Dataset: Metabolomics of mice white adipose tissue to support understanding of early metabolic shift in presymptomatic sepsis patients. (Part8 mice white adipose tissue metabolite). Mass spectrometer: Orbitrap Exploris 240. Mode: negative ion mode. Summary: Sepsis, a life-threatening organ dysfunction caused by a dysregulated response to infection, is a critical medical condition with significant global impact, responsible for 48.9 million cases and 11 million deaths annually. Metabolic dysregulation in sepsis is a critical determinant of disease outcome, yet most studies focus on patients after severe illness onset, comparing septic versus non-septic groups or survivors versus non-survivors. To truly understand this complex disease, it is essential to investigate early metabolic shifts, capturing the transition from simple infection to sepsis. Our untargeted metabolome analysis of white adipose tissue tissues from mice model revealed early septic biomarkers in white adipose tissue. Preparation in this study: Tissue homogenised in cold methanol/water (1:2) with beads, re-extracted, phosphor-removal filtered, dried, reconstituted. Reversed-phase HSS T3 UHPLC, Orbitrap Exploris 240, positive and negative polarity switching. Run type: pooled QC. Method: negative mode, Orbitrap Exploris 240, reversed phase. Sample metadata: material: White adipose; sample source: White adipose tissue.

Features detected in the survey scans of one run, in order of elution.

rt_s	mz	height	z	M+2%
158	262.929	2.1e5	1	28
158	252.900	1.8e5	-	-
158	272.958	1.2e5	-	-
158	254.897	9.2e4	-	-
158	228.968	7.1e4	-	-
158	218.939	6.4e4	-	-
158	288.877	5.5e4	-	-
158	298.906	5.0e4	-	-
158	227.960	3.3e4	-	-
158	290.874	5.0e4	-	-
160	150.876	3.2e4	-	-
161	119.908	7.0e4	-	-
161	220.909	5.5e4	-	-
161	126.874	4.4e4	-	-
163	258.182	4.5e4	-	-
167	171.879	5.2e4	-	-
167	133.907	1.1e5	-	-
167	102.934	7.8e4	-	-
167	216.871	4.1e4	-	-
168	179.842	4.0e4	-	-
168	159.860	3.4e4	-	-
169	209.834	2.0e5	-	-
169	189.871	1.4e5	-	-
169	165.844	8.0e4	-	-
169	242.887	7.3e4	-	-
169	228.846	6.8e4	-	-
169	203.844	3.6e4	-	-
169	267.887	3.2e4	-	-
171	287.926	9.3e4	-	-
171	289.923	4.9e4	-	-
171	173.876	3.6e4	-	-
171	307.984	3.3e4	-	-
172	297.955	4.7e4	-	-
173	226.900	7.4e4	-	-
173	146.931	4.2e4	-	-
174	322.045	5.5e4	-	-
175	461.795	4.2e4	-	-
178	611.718	4.3e4	-	-
178	98.907	4.1e4	-	-
178	455.758	3.3e4	-	-
179	102.933	7.5e4	-	-
179	159.869	4.2e4	-	-
179	463.794	5.0e4	-	-
180	117.929	3.2e4	-	-
181	123.902	1.7e5	-	-
182	187.874	2.0e5	-	-
182	129.867	1.7e5	-	-
182	238.875	1.3e5	-	-
182	213.873	1.2e5	-	-
182	123.878	1.1e5	-	-
182	143.884	9.6e4	-	-
182	173.926	9.5e4	-	-
182	85.946	8.3e4	-	-
182	352.853	7.6e4	-	-
182	169.907	6.7e4	-	-
182	119.908	6.1e4	-	-
182	210.879	5.7e4	-	-
182	157.863	5.0e4	-	-
182	218.868	3.2e4	-	-
182	245.114	6.7e4	-	-
184	293.885	1.1e5	-	-
184	285.853	4.4e4	-	-
185	187.109	8.0e4	-	-
186	192.929	5.3e4	-	-
188	455.787	3.9e4	-	-
192	123.902	1.7e5	-	-
197	248.904	8.1e4	-	-
198	309.856	5.2e4	-	-
198	144.923	1.3e5	-	-
198	85.947	9.9e4	-	-
198	163.897	5.0e4	-	-
198	115.921	4.1e4	-	-
198	101.934	3.8e4	-	-
198	134.895	3.8e4	-	-
198	216.872	3.2e4	-	-
201	242.078	1.5e5	1	-
201	366.943	3.9e4	-	-
204	173.986	3.4e4	-	-
205	216.870	4.0e4	-	-
207	223.902	1.3e5	-	-
207	155.910	6.2e4	-	-
208	227.901	3.6e4	-	-
209	295.882	3.6e4	-	-
212	133.907	1.1e5	-	-
212	102.934	8.0e4	-	-
213	275.880	4.5e4	-	-
213	173.093	4.3e4	-	-
216	500.785	4.7e4	-	-
217	102.933	9.5e4	-	-
217	496.790	5.3e4	-	-
217	646.686	3.7e4	-	-
217	482.790	3.7e4	-	-
218	656.715	1.3e5	-	-
218	453.786	7.0e4	-	-
218	498.785	5.5e4	-	-
218	654.720	3.4e4	1	-
218	554.720	3.2e4	-	-
219	466.792	4.3e4	-	-
219	98.907	4.0e4	-	-
221	145.934	3.3e4	-	-
